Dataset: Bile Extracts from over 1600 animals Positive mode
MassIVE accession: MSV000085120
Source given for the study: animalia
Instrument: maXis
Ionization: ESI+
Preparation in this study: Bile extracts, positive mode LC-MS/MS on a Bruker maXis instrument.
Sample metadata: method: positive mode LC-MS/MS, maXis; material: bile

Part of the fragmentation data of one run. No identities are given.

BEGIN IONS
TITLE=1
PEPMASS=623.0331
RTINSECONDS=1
125.992 4
269.937 4
287.950 5
289.942 8
290.926 4
291.934 5
311.951 5
329.958 5
331.954 14
349.962 4
351.958 11
352.947 5
353.955 5
393.970 19
395.962 4
413.975 15
415.973 17
455.988 21
457.985 6
475.994 24
477.988 39
478.978 5
540.005 97
541.008 12
558.016 38
559.030 5
602.014 5
623.031 100
END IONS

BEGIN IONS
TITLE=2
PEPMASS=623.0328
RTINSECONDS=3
125.993 4
247.932 4
269.937 5
287.943 4
289.945 10
290.930 6
291.944 4
329.953 4
331.955 12
333.947 5
351.959 9
353.953 5
371.974 4
373.958 5
393.969 24
395.968 4
413.976 14
415.969 15
455.986 22
457.983 7
475.994 26
477.991 38
478.986 4
540.005 93
541.005 13
558.019 36
559.024 4
623.031 100
END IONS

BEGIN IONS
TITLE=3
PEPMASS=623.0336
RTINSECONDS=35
125.991 5
204.973 4
269.938 5
289.943 7
291.934 5
311.948 4
329.954 5
331.952 14
351.960 13
352.943 6
353.963 5
373.963 4
391.980 6
393.970 26
395.961 5
411.983 4
413.979 13
415.970 14
455.987 24
457.988 8
475.993 26
477.986 39
478.992 6
540.004 100
541.000 14
558.016 32
559.023 4
623.036 91
END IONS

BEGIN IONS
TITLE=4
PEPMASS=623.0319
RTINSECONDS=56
125.991 5
287.950 4
289.940 7
290.924 4
291.937 4
311.950 5
331.953 12
333.950 5
351.962 10
353.962 5
371.969 4
373.964 6
393.970 21
395.963 5
411.986 4
413.977 19
415.969 13
416.962 4
455.987 20
457.981 8
475.993 26
477.989 37
478.989 4
540.006 100
541.002 11
558.015 32
559.021 5
623.033 93
END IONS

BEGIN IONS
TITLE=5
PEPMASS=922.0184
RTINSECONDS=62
195.070 6
261.139 6
293.130 5
433.006 5
473.010 8
729.781 5
922.012 100
END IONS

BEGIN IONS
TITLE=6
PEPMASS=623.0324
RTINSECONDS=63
125.993 4
269.935 4
274.931 4
287.949 6
289.943 7
290.930 4
309.950 3
331.952 15
333.947 4
351.959 9
353.956 5
373.962 5
393.969 24
395.959 5
411.982 4
413.975 16
415.973 13
455.985 19
457.980 7
475.992 22
477.988 43
478.985 5
494.007 4
540.005 100
541.009 12
558.015 34
559.022 5
623.031 94
END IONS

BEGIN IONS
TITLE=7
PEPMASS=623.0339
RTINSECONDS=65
125.992 4
204.973 4
269.933 4
287.944 4
289.943 9
290.928 5
291.941 5
292.924 4
311.948 4
329.958 4
331.954 14
351.960 10
353.958 5
373.962 6
393.969 26
395.965 5
413.976 15
415.971 13
416.960 4
455.988 19
457.981 8
475.994 26
477.989 40
478.987 5
540.006 100
541.006 11
558.018 35
623.033 92
END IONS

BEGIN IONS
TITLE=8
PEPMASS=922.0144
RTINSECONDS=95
117.044 5
301.111 5
339.249 5
510.317 6
621.974 5
662.992 5
922.023 100
END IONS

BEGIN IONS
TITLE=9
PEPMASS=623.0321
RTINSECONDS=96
125.993 5
245.941 4
269.933 4
287.948 7
289.944 8
290.929 5
291.936 5
311.948 4
329.958 4
331.953 12
333.952 6
351.956 9
352.941 4
353.956 4
393.970 22
395.964 6
413.970 16
415.971 14
455.988 19
457.978 6
475.992 23
477.988 44
478.985 6
540.006 100
541.009 12
558.017 31
559.014 4
623.032 92
END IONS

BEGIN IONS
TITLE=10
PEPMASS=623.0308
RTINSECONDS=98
267.942 4
287.948 6
289.939 6
290.927 3
291.937 4
309.951 4
329.959 4
331.952 11
333.949 4
351.958 10
353.955 5
373.965 5
391.975 5
393.973 26
395.969 4
413.976 17
415.972 11
416.955 4
455.984 19
457.984 6
475.991 20
477.990 43
478.985 6
540.004 100
541.007 11
558.017 33
623.031 88
END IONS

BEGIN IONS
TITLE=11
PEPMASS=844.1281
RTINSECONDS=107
175.066 5
223.098 100
224.093 16
225.112 26
226.109 4
241.080 6
303.105 4
579.227 4
644.005 7
END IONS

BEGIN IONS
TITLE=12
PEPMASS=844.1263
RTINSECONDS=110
223.041 5
223.096 100
224.098 9
225.108 35
226.114 12
622.029 12
623.010 5
644.013 8
822.186 5
END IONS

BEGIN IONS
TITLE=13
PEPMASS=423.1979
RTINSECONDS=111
223.044 11
223.093 100
224.093 4
225.106 28
END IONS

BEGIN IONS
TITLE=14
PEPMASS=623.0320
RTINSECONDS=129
247.932 3
267.939 4
269.937 3
287.948 5
289.942 6
290.927 5
291.939 4
311.945 5
329.963 5
331.951 13
333.951 5
351.959 12
353.956 5
373.964 4
393.971 23
395.967 4
413.979 16
415.974 13
455.988 20
457.978 6
475.993 25
477.989 42
478.990 5
540.004 100
541.010 12
558.018 34
559.019 5
623.030 93
END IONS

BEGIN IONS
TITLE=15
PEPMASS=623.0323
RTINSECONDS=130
125.993 4
269.939 4
287.947 6
289.942 8
290.927 4
291.943 6
311.949 5
329.958 5
331.953 14
333.950 6
349.962 4
351.959 10
352.939 4
353.955 5
373.962 6
393.970 27
395.964 5
413.977 17
415.972 14
455.986 21
457.980 7
475.993 25
477.989 38
478.990 5
540.006 100
541.007 13
558.016 35
623.033 84
END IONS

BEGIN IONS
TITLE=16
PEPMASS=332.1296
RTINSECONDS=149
113.056 3
134.979 3
136.926 3
186.107 4
198.104 5
202.074 18
219.969 3
220.116 5
222.131 6
234.083 3
234.130 6
235.130 6
236.151 26
250.157 100
251.167 20
289.183 3
314.149 4
330.198 4
332.130 61
END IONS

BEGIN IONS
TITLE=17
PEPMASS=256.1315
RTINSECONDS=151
114.066 7
134.098 25
138.097 5
145.067 5
157.025 5
159.103 6
161.106 7
162.097 6
163.117 8
168.086 6
178.084 5
182.098 6
184.122 5
194.051 6
194.085 6
195.096 9
196.108 9
197.085 5
197.122 19
210.086 5
210.131 5
212.145 27
236.146 6
237.116 6
240.132 8
241.110 10
256.131 100
END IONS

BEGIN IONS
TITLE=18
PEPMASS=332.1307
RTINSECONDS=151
112.091 4
147.098 3
202.073 9
234.126 7
235.144 4
236.097 4
236.142 52
237.148 13
238.142 3
250.160 100
251.124 3
251.160 19
252.159 5
268.172 5
330.147 4
332.132 89
END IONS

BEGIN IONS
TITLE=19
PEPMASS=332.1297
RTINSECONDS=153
224.145 4
234.129 7
236.143 64
237.145 12
250.157 100
251.162 18
268.173 3
332.130 79
END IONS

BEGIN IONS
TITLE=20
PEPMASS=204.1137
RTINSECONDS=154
95.089 5
103.029 2
106.044 3
110.062 2
115.063 3
117.079 3
121.070 3
132.073 3
133.062 3
134.093 3
135.080 3
136.067 3
146.067 9
148.081 7
154.062 3
156.084 13
159.099 6
160.071 3
160.094 3
161.097 4
162.096 3
175.116 3
176.118 10
177.111 5
178.090 3
189.094 2
190.044 3
204.113 100
END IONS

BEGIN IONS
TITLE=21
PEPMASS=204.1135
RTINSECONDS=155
106.050 5
107.092 3
118.063 3
120.088 4
121.063 5
133.067 5
134.083 4
135.096 4
145.081 5
146.043 4
146.074 10
147.088 7
155.071 5
156.082 16
157.086 5
159.093 6
160.091 6
161.095 10
162.084 5
163.072 5
174.066 4
174.108 4
175.079 5
176.116 6
177.106 5
189.094 4
202.099 4
204.115 100
END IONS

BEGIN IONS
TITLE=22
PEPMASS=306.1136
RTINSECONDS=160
124.092 5
224.144 100
225.148 25
226.141 4
306.113 10
END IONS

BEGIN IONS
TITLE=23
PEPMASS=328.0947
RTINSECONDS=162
122.048 4
126.027 4
148.105 6
150.051 6
152.056 5
153.074 26
154.079 5
163.107 5
165.104 5
168.067 6
169.063 5
215.023 6
221.154 4
224.145 100
225.150 28
228.091 8
229.082 6
232.996 5
233.040 26
234.033 7
234.127 4
236.138 6
238.101 6
250.158 10
251.044 18
252.054 4
326.165 7
328.094 24
END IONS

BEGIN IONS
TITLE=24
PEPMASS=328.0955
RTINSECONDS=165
152.060 11
153.068 13
215.031 4
224.142 100
225.114 3
225.148 28
228.093 5
233.041 17
234.126 7
250.159 4
251.045 12
252.050 3
308.156 4
309.168 5
328.094 19
END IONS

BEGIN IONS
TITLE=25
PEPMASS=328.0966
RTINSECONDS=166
224.144 100
225.147 23
233.035 5
251.048 6
328.096 18
END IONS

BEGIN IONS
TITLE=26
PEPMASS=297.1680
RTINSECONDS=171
107.079 11
111.088 6
126.020 6
136.083 6
138.051 7
148.078 8
152.108 7
161.098 10
165.065 7
166.021 7
176.079 7
182.093 7
187.144 6
190.092 11
196.110 7
206.121 10
207.089 7
208.095 7
213.129 8
220.080 8
222.152 6
249.173 9
251.147 6
279.128 12
279.160 8
280.157 11
295.133 7
297.166 100
END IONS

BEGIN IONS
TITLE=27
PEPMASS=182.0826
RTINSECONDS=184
95.086 5
99.043 6
105.033 7
105.071 5
106.066 5
107.085 5
108.050 5
108.082 100
109.071 12
110.064 15
113.971 6
118.040 5
121.009 5
122.062 6
124.048 5
131.977 14
134.102 4
135.061 5
136.073 39
137.077 8
138.073 6
143.055 4
149.027 20
154.084 12
159.968 5
162.016 7
163.030 5
173.999 5
END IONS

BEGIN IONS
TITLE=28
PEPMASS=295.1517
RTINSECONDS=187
107.067 10
135.085 7
137.052 8
147.102 6
150.099 13
155.071 6
155.087 6
158.098 6
164.078 6
165.045 6
166.063 7
168.091 17
172.075 8
182.100 7
185.083 6
188.082 6
189.082 6
196.103 6
198.128 100
199.127 18
207.099 10
208.098 6
217.024 8
219.111 6
252.139 9
272.981 7
280.158 8
295.154 81
END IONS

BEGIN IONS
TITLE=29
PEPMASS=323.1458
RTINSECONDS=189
122.095 6
124.990 6
131.090 6
137.045 11
150.101 7
160.080 7
164.067 7
174.092 6
175.101 7
179.118 7
180.083 6
189.116 6
194.065 7
207.103 8
215.094 6
218.097 9
226.075 6
251.046 6
264.128 6
275.147 7
276.067 7
289.169 7
305.132 58
306.132 6
321.134 9
321.164 8
321.202 8
323.143 100
END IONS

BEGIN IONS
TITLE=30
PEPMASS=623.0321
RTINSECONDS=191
204.975 4
269.934 5
287.950 5
289.942 9
290.928 5
291.938 4
331.951 11
333.950 5
349.966 4
351.961 9
352.947 4
353.951 5
354.110 5
373.962 4
393.969 25
395.967 5
413.973 14
415.972 16
455.988 19
457.984 6
475.993 25
477.990 40
478.990 5
540.005 100
541.009 11
558.016 37
559.019 5
623.031 92
END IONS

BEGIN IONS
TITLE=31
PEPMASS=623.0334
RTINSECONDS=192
204.975 4
287.949 6
289.944 6
290.926 4
291.938 4
309.951 5
311.949 4
329.960 4
331.952 11
333.952 5
351.958 11
353.961 5
354.110 14
355.116 4
373.965 4
393.970 22
413.977 17
415.973 14
455.986 19
457.984 7
475.994 20
477.991 41
478.988 4
540.007 100
541.010 12
558.017 27
559.001 4
623.032 87
END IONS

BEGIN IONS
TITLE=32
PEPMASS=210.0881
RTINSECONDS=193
95.059 3
98.063 4
122.068 16
134.071 5
136.062 5
137.114 4
164.084 100
165.088 9
197.118 5
END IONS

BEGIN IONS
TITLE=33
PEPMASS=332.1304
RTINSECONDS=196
109.064 6
111.080 4
114.068 5
121.106 4
174.112 4
185.090 6
187.117 6
193.069 5
203.101 5
206.095 5
211.143 4
213.092 4
224.139 8
234.123 6
236.101 10
236.143 67
237.097 5
237.151 20
238.121 4
242.097 6
250.159 68
251.164 14
256.098 4
258.162 4
268.125 6
268.163 5
330.171 6
332.130 100
END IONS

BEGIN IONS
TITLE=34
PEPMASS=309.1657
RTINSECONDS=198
107.087 7
110.041 9
126.026 7
129.075 6
133.103 8
137.047 13
149.096 7
163.078 7
164.078 7
182.095 6
183.119 6
189.124 11
196.115 7
201.047 6
202.081 8
219.141 6
225.075 6
230.161 7
249.121 8
262.125 5
263.092 6
273.138 7
291.156 5
292.075 7
292.138 9
293.124 8
307.145 18
309.165 100
END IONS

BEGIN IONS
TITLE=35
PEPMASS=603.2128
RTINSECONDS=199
107.084 4
131.021 3
141.021 18
145.105 5
157.106 5
159.027 4
175.112 6
184.075 7
184.124 6
203.095 6
205.131 3
225.117 5
247.126 10
248.134 5
269.186 4
273.146 4
284.197 4
291.153 5
299.204 5
307.152 4
311.198 18
312.193 4
328.158 4
329.211 100
330.207 21
466.183 5
476.292 4
487.219 4
END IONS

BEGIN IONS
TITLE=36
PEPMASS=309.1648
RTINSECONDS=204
105.036 4
107.091 3
122.074 4
137.046 23
146.059 3
148.094 3
149.091 3
163.116 3
166.087 3
168.120 3
174.091 3
174.133 3
184.074 4
208.083 3
209.111 3
210.097 3
219.026 3
226.090 3
246.042 3
262.112 4
263.076 4
289.144 7
291.152 11
291.194 4
292.146 3
307.081 3
307.150 44
309.164 100
END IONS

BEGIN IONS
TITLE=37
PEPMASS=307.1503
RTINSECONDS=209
122.098 9
123.079 8
126.022 18
132.094 8
133.090 8
136.084 8
137.042 17
138.063 10
147.108 10
148.032 8
166.087 7
167.072 9
173.097 7
176.112 10
178.092 14
184.114 10
191.097 10
198.100 8
201.124 7
213.128 8
217.184 8
249.145 9
290.179 8
291.143 14
293.188 7
305.143 8
305.190 9
307.150 100
END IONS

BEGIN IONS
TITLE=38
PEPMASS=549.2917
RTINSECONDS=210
126.018 9
148.006 31
165.132 8
183.116 12
184.078 13
184.135 9
208.068 13
209.126 8
213.138 7
223.146 8
241.151 8
253.196 9
291.154 8
307.157 14
322.220 8
333.211 16
340.153 8
349.216 13
351.236 10
368.232 10
423.224 10
424.203 8
424.282 52
425.281 9
458.255 8
492.237 11
494.215 7
549.297 100
END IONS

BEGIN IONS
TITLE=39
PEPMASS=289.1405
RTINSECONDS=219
95.091 7
105.075 9
124.066 7
137.043 9
141.072 8
145.104 15
147.088 7
158.078 7
168.070 7
170.091 9
173.061 8
174.049 7
181.111 7
183.120 8
184.075 7
185.082 7
197.118 11
198.130 10
214.089 11
216.108 7
229.131 8
242.085 9
257.125 7
261.170 7
270.163 7
272.097 8
287.180 10
289.139 100
END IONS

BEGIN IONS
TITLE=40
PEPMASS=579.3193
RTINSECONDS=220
148.003 6
160.088 4
236.129 4
368.262 4
376.234 4
386.223 4
386.283 9
400.259 4
404.288 14
417.282 6
418.213 6
418.284 54
419.178 4
419.245 4
419.284 18
436.293 21
437.278 4
454.303 67
455.308 16
456.294 4
543.302 40
544.301 17
561.208 4
561.303 37
562.298 14
563.316 4
577.251 5
579.320 100
END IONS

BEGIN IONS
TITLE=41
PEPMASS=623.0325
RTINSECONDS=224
204.975 5
245.938 4
269.939 4
287.947 4
289.943 7
290.932 4
291.939 4
311.949 4
329.957 5
331.953 12
333.948 4
351.959 8
353.958 7
373.967 4
391.972 4
393.970 24
413.976 15
415.973 15
455.987 22
457.984 6
475.992 22
477.990 41
478.989 7
540.006 100
541.013 13
558.018 39
559.020 4
623.033 94
END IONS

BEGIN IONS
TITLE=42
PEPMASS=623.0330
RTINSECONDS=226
204.974 4
269.937 4
289.944 7
290.925 4
329.956 4
331.952 11
333.947 4
351.961 11
353.952 5
373.961 4
393.971 24
395.964 4
413.977 14
415.975 14
455.986 21
457.981 7
475.992 24
477.989 39
478.989 6
540.005 99
541.011 10
558.017 36
559.019 4
623.032 100
END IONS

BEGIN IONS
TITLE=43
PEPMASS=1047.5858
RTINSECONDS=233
126.022 3
253.194 4
255.210 5
271.205 4
335.236 10
353.245 6
371.255 4
460.252 23
461.254 7
462.263 11
463.266 4
478.261 100
479.265 29
480.269 17
481.275 4
494.256 4
496.271 72
497.276 22
498.277 9
512.265 3
514.281 57
515.286 17
516.288 6
532.294 22
533.298 5
536.267 13
537.268 4
END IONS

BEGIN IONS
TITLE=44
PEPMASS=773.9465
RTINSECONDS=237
319.241 4
337.251 23
338.255 6
462.265 91
463.269 27
464.266 8
480.276 100
481.280 31
482.279 9
498.286 31
499.290 9
500.287 3
516.297 11
517.299 3
END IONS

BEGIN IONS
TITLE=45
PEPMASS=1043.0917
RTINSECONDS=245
337.252 8
462.175 4
462.265 46
463.270 14
464.268 4
480.276 100
481.210 4
481.279 33
482.281 12
498.287 59
499.291 17
500.292 7
516.299 31
517.304 12
518.300 4
520.272 6
538.282 72
539.284 22
540.287 7
1031.594 38
1032.597 22
1033.602 9
1034.597 4
END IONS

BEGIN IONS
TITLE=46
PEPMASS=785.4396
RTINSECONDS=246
126.024 3
319.239 7
337.252 27
338.251 8
462.266 93
463.270 29
464.261 10
480.276 100
481.280 29
482.276 9
498.289 28
499.289 8
516.300 12
517.310 3
520.269 22
521.270 6
538.278 81
539.282 28
540.283 10
END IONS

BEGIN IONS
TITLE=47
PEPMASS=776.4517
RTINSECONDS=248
319.241 5
337.251 25
338.256 7
462.265 94
463.269 29
464.267 9
480.276 100
481.280 32
482.278 10
498.286 30
499.290 9
500.287 3
516.298 10
517.300 3
END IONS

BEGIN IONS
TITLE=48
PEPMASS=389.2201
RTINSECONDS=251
123.075 2
135.119 2
179.104 2
184.072 2
193.112 2
207.102 12
223.093 7
229.111 2
229.163 2
231.132 3
233.122 3
239.145 2
249.119 3
265.121 2
269.150 3
276.151 3
289.161 2
303.184 11
304.188 10
305.195 10
315.184 13
316.192 3
329.179 2
331.176 4
361.223 2
371.212 9
372.210 5
389.220 100
END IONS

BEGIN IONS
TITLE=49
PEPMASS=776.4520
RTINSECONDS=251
126.024 3
319.241 5
337.252 25
338.255 8
462.266 95
463.269 29
464.267 9
480.276 100
481.280 31
482.279 10
498.286 30
499.290 9
516.298 10
517.301 3
END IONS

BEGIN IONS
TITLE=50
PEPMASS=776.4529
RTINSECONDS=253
126.023 3
319.240 5
337.251 27
338.254 8
462.266 96
463.269 31
464.266 9
480.277 100
481.280 32
482.278 10
498.288 29
499.289 10
500.289 3
516.299 9
517.301 3
END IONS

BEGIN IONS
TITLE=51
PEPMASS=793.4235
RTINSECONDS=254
319.240 4
320.246 4
337.207 7
337.251 37
338.254 15
462.157 4
462.262 100
463.270 30
464.273 9
465.267 3
480.203 9
480.279 98
481.274 28
482.278 13
498.231 4
498.292 22
499.290 6
500.212 18
516.299 12
517.289 4
518.232 7
519.211 4
520.199 4
520.280 9
521.276 4
538.275 18
539.288 5
560.262 6
END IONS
